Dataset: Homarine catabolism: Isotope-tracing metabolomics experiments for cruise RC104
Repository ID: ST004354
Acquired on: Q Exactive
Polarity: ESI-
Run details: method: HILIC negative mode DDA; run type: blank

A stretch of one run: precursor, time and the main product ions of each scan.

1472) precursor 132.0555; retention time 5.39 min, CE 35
  132.056;100
  91.029;91
  67.029;62
  105.045;37
  81.045;21
  65.013;18
  93.000;10
  77.013;6
  64.018;5
  51.895;4

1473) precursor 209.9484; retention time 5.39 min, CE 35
  61.987;100
  209.949;48
  141.001;3

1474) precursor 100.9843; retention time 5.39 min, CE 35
  56.995;100
  58.029;76
  74.993;67
  60.992;60
  57.008;34
  79.957;33
  71.973;32
  61.987;32

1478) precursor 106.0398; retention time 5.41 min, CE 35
  106.040;100
  65.013;15
  64.018;11
  59.995;2
  89.989;1

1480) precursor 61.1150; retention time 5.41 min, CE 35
  60.992;100

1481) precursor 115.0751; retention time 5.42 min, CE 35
  115.075;100
  71.049;15
  73.040;12
  71.013;11
  97.930;10
  51.072;6

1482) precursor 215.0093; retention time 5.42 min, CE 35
  215.009;100
  66.965;35
  149.115;20
  65.957;16
  147.100;13
  144.000;8
  144.008;8
  93.053;7
  142.996;7
  92.049;4
  159.011;4
  138.038;4
  139.042;3
  171.102;2
  158.007;2
  65.965;2
  186.897;2
  122.893;2
  171.019;1

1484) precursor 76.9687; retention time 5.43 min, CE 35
  76.969;100
  59.966;4
  59.984;2

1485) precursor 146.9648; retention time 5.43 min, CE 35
  61.987;100

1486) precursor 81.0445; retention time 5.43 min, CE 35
  81.045;100
  65.013;18
  64.018;5

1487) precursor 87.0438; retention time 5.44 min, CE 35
  87.044;100
  69.325;4
  72.342;4
  72.287;4
  60.009;4
  57.381;4
  54.525;3
  79.309;3
  62.551;3
  67.513;3
  59.776;3
  70.062;3
  72.113;3

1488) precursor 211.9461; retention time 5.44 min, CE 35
  64.969;100
  148.112;62
  63.961;52
  146.097;42
  141.001;40
  92.049;31
  136.043;22
  156.012;20
  93.033;5
  134.027;4

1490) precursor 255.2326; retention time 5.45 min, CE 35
  255.233;100

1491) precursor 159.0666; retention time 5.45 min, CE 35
  78.918;100
  61.987;38
  159.067;37
  132.056;26
  65.013;24
  106.040;19
  118.941;14
  118.040;14
  91.029;11
  115.075;9
  113.023;7
  93.053;6
  74.992;5
  57.033;5
  119.048;5
  133.051;5
  90.009;4
  136.952;4
  116.024;4
  97.064;4

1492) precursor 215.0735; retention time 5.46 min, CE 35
  215.074;100
  66.965;20
  149.115;14
  65.957;12
  147.100;8
  144.008;5
  144.000;5
  142.996;4
  93.053;4
  92.049;4
  138.038;3
  159.011;3
  139.042;2
  171.102;1
  158.007;1
  122.893;1
  171.019;1
  186.897;1

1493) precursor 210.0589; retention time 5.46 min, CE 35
  61.987;100
  210.059;5
  141.001;4
  156.012;4

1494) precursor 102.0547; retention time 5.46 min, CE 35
  102.055;100
  73.028;77
  61.987;62
  54.979;7
  53.989;6
  96.896;6

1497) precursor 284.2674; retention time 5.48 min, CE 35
  284.268;100
  61.987;4
  226.207;1
  172.837;1
  203.142;1
  272.296;1

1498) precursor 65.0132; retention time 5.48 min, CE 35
  65.013;100
  64.005;3
  64.969;1
  64.988;1

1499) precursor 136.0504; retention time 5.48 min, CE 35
  136.051;100
  65.013;99
  109.941;86
  96.032;74
  118.040;71
  63.961;69
  78.998;66
  79.103;65
  58.016;57
  103.917;51

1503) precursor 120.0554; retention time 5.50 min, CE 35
  120.056;100
  61.987;22
  79.029;5
  50.924;3

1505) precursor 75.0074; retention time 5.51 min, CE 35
  75.008;100
  59.966;29
  61.101;7
  53.862;5
  64.878;5
  58.968;4

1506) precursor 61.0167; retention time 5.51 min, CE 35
  60.992;100

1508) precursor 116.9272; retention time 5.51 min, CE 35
  116.927;100
  99.925;21
  90.008;3
  73.028;2
  71.049;1
  66.927;1

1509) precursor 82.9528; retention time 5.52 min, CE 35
  82.953;100
  66.958;6

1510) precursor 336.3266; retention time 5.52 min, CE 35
  336.327;100
  274.881;4
  61.987;3
  58.029;3
  302.034;2
  112.841;2
  318.888;2
  78.989;2
  329.003;2
  279.835;2
  130.931;2
  78.933;2
  105.921;2
  64.912;1

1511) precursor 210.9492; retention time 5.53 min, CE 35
  64.969;100
  61.987;78
  148.112;63
  63.961;52
  141.001;42
  146.097;39
  210.949;33
  92.049;29
  136.043;22
  156.011;21
  134.027;4

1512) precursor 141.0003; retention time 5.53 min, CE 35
  74.993;100
  63.961;44
  141.000;23

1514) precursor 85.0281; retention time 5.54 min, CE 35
  85.028;100
  68.955;57
  72.880;7

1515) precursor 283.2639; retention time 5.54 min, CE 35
  283.264;100
  216.399;1

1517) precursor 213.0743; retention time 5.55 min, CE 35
  213.078;100
  64.969;21
  149.116;11
  63.961;10
  147.100;7
  142.004;5
  141.001;3
  93.053;3
  92.049;3
  136.043;3
  157.015;2
  148.112;2
  156.011;2
  137.046;2
  65.968;1
  146.097;1
  66.965;1

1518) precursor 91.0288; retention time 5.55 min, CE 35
  91.029;100
  74.990;31
  50.002;22
  64.018;5
  59.966;5
  75.961;4
  75.941;2

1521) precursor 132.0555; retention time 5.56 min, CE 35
  91.029;100
  132.056;88
  67.029;63
  105.045;32
  81.045;17
  65.013;12
  93.000;9
  77.013;6
  78.981;6
  78.957;5
  81.017;5
  126.942;5
  78.972;5

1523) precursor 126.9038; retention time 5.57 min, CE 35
  126.904;100
  85.039;2
  72.161;1
  94.849;1
  68.830;1
  59.382;1
  50.080;1

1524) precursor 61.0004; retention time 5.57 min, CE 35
  60.992;100

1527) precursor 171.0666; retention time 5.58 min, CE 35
  171.067;100
  144.056;42
  65.013;40
  105.045;25
  96.959;25
  89.013;23
  130.040;21
  127.075;14
  129.045;12
  127.112;9
  81.045;9
  106.040;8
  97.892;5

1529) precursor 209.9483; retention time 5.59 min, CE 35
  61.987;100
  209.949;48
  156.012;5
  141.001;5

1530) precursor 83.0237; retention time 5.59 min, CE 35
  83.024;100
  66.958;14

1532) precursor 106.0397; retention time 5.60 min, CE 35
  106.040;100
  65.013;14
  64.018;10
  59.995;1

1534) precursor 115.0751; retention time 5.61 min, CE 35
  115.075;100
  73.039;18
  71.049;14
  97.930;10
  71.012;8
  79.066;8
  74.993;8
  59.892;7
  59.026;5
  64.018;5

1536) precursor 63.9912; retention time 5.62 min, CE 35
  63.991;100
  63.961;1

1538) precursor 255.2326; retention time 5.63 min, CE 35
  255.233;100

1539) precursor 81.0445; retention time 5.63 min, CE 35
  81.045;100
  65.013;21
  64.018;4

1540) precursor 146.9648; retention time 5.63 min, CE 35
  61.987;100

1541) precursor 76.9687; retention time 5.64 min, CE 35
  76.969;100
  59.984;3
  59.966;3

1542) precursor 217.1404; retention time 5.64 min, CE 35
  145.012;100
  62.973;85
  197.780;81
  61.912;71
  133.992;70

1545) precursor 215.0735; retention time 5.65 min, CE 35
  215.074;100
  66.965;23
  149.116;14
  65.957;12
  147.100;8
  144.000;6
  144.008;5
  93.053;4
  142.996;3
  92.049;3
  138.039;3
  159.011;2
  158.007;2
  171.102;2
  171.019;1
  139.042;1
  153.091;1
  122.893;1
  172.003;1

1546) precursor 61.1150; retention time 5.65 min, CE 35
  60.992;100

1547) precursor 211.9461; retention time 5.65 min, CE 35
  64.969;100
  148.112;59
  63.961;44
  141.001;40
  146.097;37
  92.049;27
  136.043;21
  156.012;18
  134.027;4
  93.033;3

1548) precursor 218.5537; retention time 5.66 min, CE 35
  85.028;100
  101.023;43
  83.049;38
  145.050;38
  190.919;30
  119.098;26
  193.170;26

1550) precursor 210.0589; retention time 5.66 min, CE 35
  61.987;100
  210.059;8
  141.001;6
  156.012;5

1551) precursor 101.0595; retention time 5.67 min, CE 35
  101.060;100
  56.995;18
  61.987;16
  74.993;15
  60.992;13
  58.029;13
  73.028;9
  79.060;9
  66.886;8

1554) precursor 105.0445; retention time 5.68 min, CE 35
  105.045;100
  64.018;35
  65.013;11
  87.924;7
  78.034;7
  57.058;3
  89.076;3
  51.969;3

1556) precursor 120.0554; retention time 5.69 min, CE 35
  120.056;100
  61.987;10
  79.029;4
  65.013;2
  115.889;2
  73.020;2
  73.007;1
  98.118;1
  94.050;1
  69.951;1
  53.024;1

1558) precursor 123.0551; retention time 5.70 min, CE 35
  81.045;100
  123.055;82
  82.028;31
  58.029;19
  56.995;19
  65.013;17
  82.040;14
  64.018;11
  96.044;10
  95.012;9
  59.984;7
  78.002;7
  90.929;6
  70.001;6
  69.067;6

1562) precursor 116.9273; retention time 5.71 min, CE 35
  116.927;100
  99.925;21
  73.028;2
  90.009;2

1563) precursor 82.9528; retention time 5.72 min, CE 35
  82.953;100
  66.958;6

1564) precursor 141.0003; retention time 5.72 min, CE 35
  74.993;100
  63.961;28
  141.001;28
  93.033;8
  69.083;7
  76.931;6
  90.070;6
  69.060;6
  62.976;5

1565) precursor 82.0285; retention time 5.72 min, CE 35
  82.029;100
  66.008;11
  65.997;9
  66.017;5
  66.958;5
  64.018;4
  79.054;3
  58.004;2

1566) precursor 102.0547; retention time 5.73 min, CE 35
  102.055;100
  73.028;84
  61.987;68
  64.006;6

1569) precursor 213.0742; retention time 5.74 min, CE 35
  213.078;100
  64.969;19
  149.115;11
  63.961;9
  147.100;7
  142.004;5
  93.053;3
  141.001;3
  136.043;3
  92.049;3
  157.015;2
  65.968;2
  148.112;1
  137.046;1
  156.012;1
  146.096;1
  66.965;1

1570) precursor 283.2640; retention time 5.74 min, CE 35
  283.264;100

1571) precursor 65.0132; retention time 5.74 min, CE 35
  65.013;100
  61.958;1
